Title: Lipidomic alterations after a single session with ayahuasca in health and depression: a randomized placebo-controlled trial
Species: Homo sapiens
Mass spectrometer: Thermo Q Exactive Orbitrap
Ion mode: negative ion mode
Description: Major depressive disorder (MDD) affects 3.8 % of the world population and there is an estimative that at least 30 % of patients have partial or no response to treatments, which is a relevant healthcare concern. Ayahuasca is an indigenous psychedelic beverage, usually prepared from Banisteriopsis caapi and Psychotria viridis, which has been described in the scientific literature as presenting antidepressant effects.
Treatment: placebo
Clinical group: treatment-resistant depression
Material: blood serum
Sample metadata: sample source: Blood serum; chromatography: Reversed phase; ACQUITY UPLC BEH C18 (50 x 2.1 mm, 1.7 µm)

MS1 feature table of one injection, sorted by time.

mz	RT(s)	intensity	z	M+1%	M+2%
336.9518	403	9.3e4	-	-	-
451.8752	403	9.1e4	-	-	-
163.0400	403	9.0e4	-	-	-
251.1481	403	8.8e4	-	-	-
216.9871	403	1.2e5	-	-	-
465.3350	403	1.2e5	-	-	-
375.2935	403	1.0e5	-	-	-
361.0118	406	1.0e5	-	-	-
230.0280	406	9.9e4	-	-	-
355.9777	406	4.6e5	-	-	-
465.2797	406	1.6e5	-	-	-
194.9280	406	1.1e5	-	-	-
345.1553	406	9.6e4	-	-	-
259.1186	406	8.7e4	-	-	-
141.0108	408	2.2e5	-	-	-
149.0093	408	9.3e4	-	-	-
431.2283	408	9.0e4	-	-	-
257.2395	408	8.7e4	-	-	-
230.9345	408	8.1e4	-	-	-
418.9132	408	7.7e4	-	-	-
155.1077	409	1.0e5	-	-	-
167.0713	409	8.4e4	-	-	-
182.9885	409	8.1e4	-	-	-
217.0125	409	3.1e5	-	-	-
216.9886	409	1.5e5	-	-	-
206.9804	409	9.7e4	-	-	-
216.9183	410	1.5e5	-	-	-
142.9097	411	1.0e5	-	-	-
541.3231	411	1.0e5	-	-	-
285.2071	411	8.8e4	-	-	-
224.0231	411	9.1e4	-	-	-
217.0902	412	1.1e5	-	-	-
141.0110	413	2.6e5	-	-	-
245.1030	413	8.9e4	-	-	-
391.3160	414	1.3e5	-	-	-
249.1497	414	8.6e4	-	-	-
117.0557	415	8.7e4	-	-	-
172.1060	416	1.1e5	-	-	-
229.1442	416	8.8e4	-	-	-
229.0446	416	8.6e4	-	-	-
331.1762	416	8.4e4	-	-	-
147.9701	416	7.8e4	-	-	-
376.8910	416	7.7e4	-	-	-
146.9601	417	2.0e5	-	-	-
141.0226	418	2.9e5	-	-	-
169.0169	418	8.9e4	-	-	-
217.0138	419	3.2e5	-	-	-
130.9922	419	2.1e5	-	-	-
146.9719	419	1.9e5	-	-	-
469.3116	419	8.1e4	-	-	-
255.1238	419	9.0e4	-	-	-
183.0046	419	8.9e4	-	-	-
479.3227	419	8.8e4	-	-	-
216.9923	420	3.3e5	-	-	-
140.9721	420	1.3e5	-	-	-
217.0859	420	9.7e4	-	-	-
406.9362	420	9.3e4	-	-	-
188.9718	420	7.8e4	-	-	-
433.9551	421	1.2e5	-	-	-
131.0614	421	8.4e4	-	-	-
223.7983	422	8.1e4	-	-	-
424.8562	422	9.6e4	-	-	-
225.1133	422	7.8e4	-	-	-
216.9943	423	2.7e5	-	-	-
318.0368	423	1.2e5	-	-	-
415.2335	423	8.8e4	-	-	-
636.3493	424	3.1e5	1	47	-
480.3089	424	1.2e5	-	-	-
381.3374	424	9.9e4	-	-	-
371.1704	424	8.9e4	-	-	-
403.1971	424	7.9e4	-	-	-
372.8654	424	1.2e5	-	-	-
530.3014	424	9.8e4	-	-	-
712.3352	424	9.5e4	-	-	-
246.9941	424	9.1e4	-	-	-
846.6140	424	8.9e4	-	-	-
136.0165	424	8.4e4	-	-	-
442.8664	425	1.4e5	-	-	-
259.1189	425	1.2e5	-	-	-
149.0606	425	8.4e4	-	-	-
259.1552	426	7.8e4	-	-	-
393.2778	427	3.7e5	-	-	-
508.8127	427	9.8e4	-	-	-
625.2369	427	7.8e4	-	-	-
403.3065	427	1.3e5	-	-	-
171.0200	427	9.9e4	-	-	-
395.2745	428	1.4e5	-	-	-
336.8938	428	1.2e5	-	-	-
331.1763	428	9.8e4	-	-	-
194.9280	428	8.1e4	-	-	-
190.8945	429	2.1e5	-	-	-
301.1657	429	7.9e4	-	-	-
227.0922	430	8.3e4	-	-	-
218.9632	430	8.2e4	-	-	-
213.0770	430	7.8e4	-	-	-
141.0109	431	2.3e5	-	-	-
125.0431	431	9.3e4	-	-	-
318.0367	431	8.1e4	-	-	-
140.9724	432	1.2e5	-	-	-
290.9058	432	1.2e5	-	-	-
217.0128	432	2.8e5	-	-	-
176.9810	432	9.4e4	-	-	-
122.0248	432	8.0e4	-	-	-
153.0921	432	7.7e4	-	-	-
234.9286	433	1.0e5	-	-	-
614.9844	433	9.0e4	-	-	-
141.0110	434	2.5e5	-	-	-
375.1661	435	1.1e5	-	-	-
169.0169	435	8.1e4	-	-	-
141.0621	435	1.3e5	-	-	-
356.9768	435	1.0e5	-	-	-
141.0112	436	2.4e5	-	-	-
236.9530	436	1.5e5	-	-	-
270.2521	436	8.3e4	-	-	-
255.1238	437	7.8e4	-	-	-
396.1458	437	7.6e4	-	-	-
255.9605	437	1.1e5	-	-	-
274.9622	437	9.1e4	-	-	-
139.0231	437	8.7e4	-	-	-
510.3286	437	7.7e4	-	-	-
146.9600	438	1.6e5	-	-	-
415.2337	439	9.7e4	-	-	-
373.8974	440	2.3e5	-	-	-
237.9505	440	1.1e5	-	-	-
241.1445	440	1.0e5	-	-	-
375.2935	440	8.5e4	-	-	-
216.9943	441	2.3e5	-	-	-
140.9863	441	9.9e4	-	-	-
418.9131	442	8.2e4	-	-	-
334.9928	442	7.9e4	-	-	-
246.9940	443	8.5e4	-	-	-
146.9187	443	7.9e4	-	-	-
140.9722	443	1.3e5	-	-	-
282.2520	443	9.1e4	-	-	-
217.0136	444	3.2e5	-	-	-
141.0920	444	1.2e5	-	-	-
141.0225	446	2.8e5	-	-	-
371.1707	446	1.0e5	-	-	-
331.1760	446	1.0e5	-	-	-
435.8611	446	9.3e4	-	-	-
245.1029	446	8.7e4	-	-	-
459.2601	447	1.1e5	-	-	-
280.2362	447	1.1e5	-	-	-
276.9313	447	9.9e4	-	-	-
141.0253	447	8.3e4	-	-	-
240.9453	447	7.6e4	-	-	-
417.0910	448	1.4e5	-	-	-
300.0806	448	1.2e5	-	-	-
227.0923	448	1.0e5	-	-	-
209.0043	448	1.0e5	-	-	-
159.9787	448	9.4e4	-	-	-
492.2467	448	2.1e5	-	-	-
510.3286	448	1.7e5	-	-	-
445.2571	448	1.5e5	-	-	-
104.3320	448	1.2e5	-	-	-
183.0330	448	1.1e5	-	-	-
229.1442	448	1.1e5	-	-	-
539.3450	448	1.0e5	-	-	-
213.0155	448	9.8e4	-	-	-
641.5726	448	8.4e4	-	-	-
186.1135	448	8.2e4	-	-	-
252.9787	449	2.2e5	-	-	-
217.0864	449	1.2e5	-	-	-
515.3003	449	1.1e5	-	-	-
452.0728	449	9.3e4	-	-	-
155.1077	449	9.3e4	-	-	-
299.1863	449	8.5e4	-	-	-
116.0798	449	7.9e4	-	-	-
618.2986	450	4.6e5	1	45	-
591.2794	450	3.2e5	1	35	47
159.9755	450	2.6e5	-	-	-
134.8651	450	1.9e5	-	-	-
417.5468	450	1.8e5	-	-	-
531.2836	450	1.5e5	-	-	-
216.0043	450	1.5e5	-	-	-
125.9000	450	1.4e5	-	-	-
185.0276	450	1.3e5	-	-	-
689.5574	450	1.2e5	-	-	-
149.0607	450	9.3e4	-	-	-
283.1916	450	8.8e4	-	-	-
169.0169	450	8.6e4	-	-	-
217.0139	451	3.1e5	-	-	-
513.3024	451	2.9e5	-	-	-
161.0455	451	1.2e5	-	-	-
434.9319	451	1.1e5	-	-	-
457.9978	451	1.0e5	-	-	-
301.1656	451	1.0e5	-	-	-
145.0869	451	1.0e5	-	-	-
614.9842	451	9.5e4	-	-	-
156.9809	451	1.3e5	-	-	-
187.1339	451	1.2e5	-	-	-
125.0431	451	1.1e5	-	-	-
389.1817	451	1.0e5	-	-	-
283.1551	451	9.1e4	-	-	-
330.9471	451	9.1e4	-	-	-
390.2948	451	8.0e4	-	-	-
122.0329	452	1.0e5	-	-	-
344.9989	452	8.5e4	-	-	-
542.3208	452	8.5e4	-	-	-
132.8678	453	2.6e5	-	-	-
146.9712	453	1.4e5	-	-	-
231.0873	453	9.9e4	-	-	-
188.9718	453	9.6e4	-	-	-
400.3064	453	9.5e4	-	-	-
378.9853	453	7.6e4	-	-	-
159.1025	453	1.1e5	-	-	-
131.0349	453	9.9e4	-	-	-
328.9589	454	3.1e5	-	-	-
141.0240	454	2.5e5	-	-	-
352.9488	454	1.2e5	-	-	-
146.9718	455	1.7e5	-	-	-
142.9097	455	9.9e4	-	-	-
301.0776	455	8.3e4	-	-	-
230.0281	455	7.9e4	-	-	-
216.9919	456	2.7e5	-	-	-
141.0107	456	2.4e5	-	-	-
301.0107	456	1.2e5	-	-	-
316.9249	456	9.6e4	-	-	-
345.1552	456	9.3e4	-	-	-
412.8736	456	8.8e4	-	-	-
532.9815	456	8.8e4	-	-	-
171.0662	456	8.7e4	-	-	-
165.0407	456	8.6e4	-	-	-
393.9046	456	1.6e5	-	-	-
148.9700	457	3.1e5	-	-	-
216.9177	458	1.1e5	-	-	-
176.9807	458	9.3e4	-	-	-
141.0225	458	2.7e5	-	-	-
217.0137	458	2.5e5	-	-	-
146.9609	458	1.5e5	-	-	-
125.9002	458	1.4e5	-	-	-
146.9598	459	1.6e5	-	-	-
190.8946	459	1.6e5	-	-	-
197.9631	459	1.5e5	-	-	-
140.9721	459	1.4e5	-	-	-
146.9184	459	8.7e4	-	-	-
243.9530	460	1.0e5	-	-	-
163.0400	461	9.4e4	-	-	-
336.8937	461	8.9e4	-	-	-
331.1763	461	8.8e4	-	-	-
476.9851	461	8.6e4	-	-	-
512.8379	461	7.7e4	-	-	-
364.9280	462	1.2e5	-	-	-
217.0871	462	1.1e5	-	-	-
253.1444	462	8.0e4	-	-	-
131.0713	464	1.2e5	-	-	-
391.3057	464	9.7e4	-	-	-
141.0112	464	2.8e5	-	-	-
217.0183	464	1.0e5	-	-	-
433.9553	464	1.0e5	-	-	-
290.9058	465	8.2e4	-	-	-
327.1450	466	8.6e4	-	-	-
233.9785	466	8.4e4	-	-	-
225.1133	466	8.0e4	-	-	-
137.0608	466	7.7e4	-	-	-
141.0085	467	9.2e4	-	-	-
255.9607	467	8.2e4	-	-	-
129.0193	468	1.2e5	-	-	-
215.1652	468	8.7e4	-	-	-
141.0223	469	2.6e5	-	-	-
146.9721	469	1.6e5	-	-	-
381.0328	469	1.0e5	-	-	-
334.9924	469	9.7e4	-	-	-
194.9057	469	8.3e4	-	-	-
465.0373	469	8.0e4	-	-	-
366.8858	469	2.6e5	-	-	-
275.0263	469	1.3e5	-	-	-
357.1918	469	1.2e5	-	-	-
396.1461	469	1.1e5	-	-	-
132.9235	469	1.1e5	-	-	-
149.0094	469	9.1e4	-	-	-
332.8836	469	7.7e4	-	-	-
300.0807	470	1.7e5	-	-	-
313.2381	470	1.4e5	-	-	-
237.9504	470	1.1e5	-	-	-
145.0869	470	1.0e5	-	-	-
259.1187	470	9.1e4	-	-	-
597.2554	470	8.7e4	-	-	-
187.1339	471	1.0e5	-	-	-
424.8563	471	9.8e4	-	-	-
253.1442	471	8.7e4	-	-	-
223.0280	471	8.2e4	-	-	-
406.9362	471	8.1e4	-	-	-
171.0663	472	1.1e5	-	-	-
255.1239	472	8.7e4	-	-	-
474.8530	472	1.5e5	-	-	-
331.1762	472	8.7e4	-	-	-
137.0275	473	3.7e5	-	-	-
141.0626	473	1.1e5	-	-	-
580.3619	474	1.4e5	-	-	-
418.9134	474	1.3e5	-	-	-
393.1709	474	1.1e5	-	-	-
217.0897	474	7.9e4	-	-	-
276.9429	475	1.2e5	-	-	-
343.1759	475	1.1e5	-	-	-
283.1916	475	1.0e5	-	-	-
371.2078	475	9.5e4	-	-	-
545.2834	475	8.9e4	-	-	-
182.9886	475	8.6e4	-	-	-
495.4419	475	7.8e4	-	-	-
624.2358	475	2.2e5	-	-	-
569.2226	475	1.5e5	-	-	-
375.8942	475	1.2e5	-	-	-
202.0294	476	1.6e5	-	-	-
178.0954	476	1.1e5	-	-	-
548.3132	476	1.1e5	-	-	-
452.0728	476	1.0e5	-	-	-
155.1077	476	9.7e4	-	-	-
433.2447	477	9.5e4	-	-	-
445.2427	477	8.8e4	-	-	-
139.0230	477	8.5e4	-	-	-
390.2954	477	7.9e4	-	-	-
467.2861	477	2.6e5	-	-	-
465.0409	477	1.6e5	-	-	-
572.8045	477	1.4e5	-	-	-
301.1655	477	1.1e5	-	-	-
387.2027	477	1.0e5	-	-	-
301.1293	477	9.9e4	-	-	-
249.1496	477	8.3e4	-	-	-
376.8912	477	8.1e4	-	-	-
391.2886	477	7.7e4	-	-	-
169.0169	478	1.4e5	-	-	-
229.1443	478	8.2e4	-	-	-
594.2784	478	7.8e4	-	-	-
234.1579	479	1.9e5	-	-	-
512.8378	479	1.0e5	-	-	-
567.2244	480	3.9e5	-	-	-
168.0301	480	1.1e5	-	-	-
257.1030	480	1.1e5	-	-	-
231.0874	480	1.0e5	-	-	-
313.1293	480	9.5e4	-	-	-
271.1914	480	9.3e4	-	-	-
604.2511	480	7.8e4	-	-	-
465.2533	480	1.8e5	-	-	-
407.1868	480	1.2e5	-	-	-
415.2329	480	1.1e5	-	-	-
141.0921	480	1.0e5	-	-	-
431.2279	481	1.2e5	-	-	-
479.2870	481	1.0e5	-	-	-
817.5788	481	1.0e5	-	-	-
131.0614	481	1.0e5	-	-	-
116.0798	481	9.0e4	-	-	-
201.0769	482	1.4e5	-	-	-
159.1025	482	1.2e5	-	-	-
313.2384	482	1.1e5	-	-	-
287.0446	482	9.4e4	-	-	-
172.9538	482	9.3e4	-	-	-
381.0326	482	9.2e4	-	-	-
591.3177	483	1.6e5	-	-	-
173.0818	483	1.4e5	-	-	-
241.1808	483	1.2e5	-	-	-
341.1958	483	1.1e5	-	-	-
221.0665	483	3.1e5	-	-	-
568.2260	483	1.5e5	-	-	-
300.2626	483	1.4e5	-	-	-
597.2560	483	1.2e5	-	-	-
299.1865	483	9.4e4	-	-	-
246.9941	483	9.2e4	-	-	-
227.1289	484	1.2e5	-	-	-
495.3174	484	9.8e4	-	-	-
145.0870	484	9.6e4	-	-	-
200.1737	485	1.6e5	-	-	-
259.1187	485	1.3e5	-	-	-
173.1181	485	1.2e5	-	-	-
223.0279	485	9.9e4	-	-	-
329.2332	485	9.0e4	-	-	-
868.6069	485	8.3e4	-	-	-
685.6001	485	1.8e5	-	-	-
312.2988	485	1.4e5	-	-	-
371.1705	485	1.3e5	-	-	-
283.1553	485	1.2e5	-	-	-
255.9606	485	1.1e5	-	-	-
298.1564	486	1.4e5	-	-	-
173.0454	486	1.2e5	-	-	-
125.9000	486	1.0e5	-	-	-
122.0328	486	9.3e4	-	-	-
598.2194	487	1.6e5	-	-	-
298.2467	487	1.1e5	-	-	-
178.0953	487	1.1e5	-	-	-
378.0588	487	1.0e5	-	-	-
245.9969	488	1.7e5	-	-	-
132.9234	488	1.7e5	-	-	-
375.1661	488	1.4e5	-	-	-
778.5866	488	1.3e5	-	-	-
158.9888	488	1.2e5	-	-	-
661.5504	488	1.1e5	-	-	-
475.2534	488	1.0e5	-	-	-
209.0043	488	9.8e4	-	-	-
117.0722	488	8.8e4	-	-	-
599.2156	488	2.0e5	-	-	-
465.0483	488	1.8e5	-	-	-
227.1654	488	1.6e5	-	-	-
357.1915	488	1.4e5	-	-	-
276.9428	488	1.3e5	-	-	-
140.9732	488	1.3e5	-	-	-
516.3009	488	1.1e5	-	-	-
217.0136	489	2.6e5	-	-	-
597.2176	489	2.6e5	-	-	-
331.1764	489	1.1e5	-	-	-
183.0046	489	1.1e5	-	-	-
